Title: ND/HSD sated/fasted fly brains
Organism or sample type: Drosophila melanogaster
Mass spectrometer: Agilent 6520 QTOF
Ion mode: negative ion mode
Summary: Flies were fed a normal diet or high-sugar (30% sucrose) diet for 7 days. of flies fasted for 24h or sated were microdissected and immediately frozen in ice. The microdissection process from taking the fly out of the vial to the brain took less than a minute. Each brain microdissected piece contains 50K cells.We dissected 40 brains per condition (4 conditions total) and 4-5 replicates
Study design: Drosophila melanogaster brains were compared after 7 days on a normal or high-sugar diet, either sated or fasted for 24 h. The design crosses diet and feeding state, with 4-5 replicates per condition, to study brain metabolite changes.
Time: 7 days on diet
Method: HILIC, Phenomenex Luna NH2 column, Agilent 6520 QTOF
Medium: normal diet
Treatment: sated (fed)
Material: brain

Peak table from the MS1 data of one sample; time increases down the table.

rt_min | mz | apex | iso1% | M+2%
24.82 | 353.859 | 1.2e3 | - | -
24.82 | 287.913 | 8.2e2 | - | -
24.83 | 176.931 | 1.9e3 | - | -
24.83 | 691.978 | 1.0e3 | - | -
24.83 | 276.930 | 9.2e2 | - | -
24.83 | 193.055 | 9.1e2 | - | -
24.83 | 196.931 | 8.9e2 | - | -
24.83 | 176.983 | 8.6e2 | - | -
24.83 | 521.843 | 8.2e2 | - | -
24.83 | 621.822 | 8.1e2 | - | -
24.83 | 312.980 | 7.9e2 | - | -
24.83 | 967.999 | 7.8e2 | - | -
24.83 | 356.852 | 7.7e2 | - | -
24.83 | 199.001 | 6.9e2 | - | -
24.85 | 155.060 | 1.2e3 | - | -
24.85 | 1000.925 | 1.1e3 | - | -
24.85 | 320.884 | 7.6e2 | - | -
24.87 | 639.787 | 1.1e3 | - | -
24.87 | 544.845 | 8.8e2 | - | -
24.87 | 270.931 | 8.8e2 | - | -
24.87 | 597.819 | 6.9e2 | - | -
24.90 | 374.853 | 1.3e3 | - | -
24.92 | 288.910 | 2.2e3 | - | -
24.92 | 372.867 | 1.8e3 | - | -
24.92 | 413.853 | 1.6e3 | - | -
24.92 | 612.785 | 1.2e3 | - | -
24.92 | 348.856 | 9.1e2 | - | -
24.92 | 683.789 | 8.4e2 | - | -
24.92 | 716.758 | 7.5e2 | - | -
24.93 | 150.939 | 9.3e2 | - | -
24.95 | 332.885 | 8.0e2 | - | -
24.98 | 478.829 | 8.4e2 | - | -
25.02 | 254.958 | 1.5e3 | - | -
25.03 | 330.847 | 1.1e3 | - | -
25.05 | 373.864 | 6.9e2 | - | -
25.07 | 413.825 | 1.3e3 | - | -
25.07 | 379.908 | 1.1e3 | - | -
25.07 | 735.768 | 7.4e2 | - | -
25.08 | 413.875 | 1.5e3 | - | -
25.08 | 314.895 | 1.3e3 | - | -
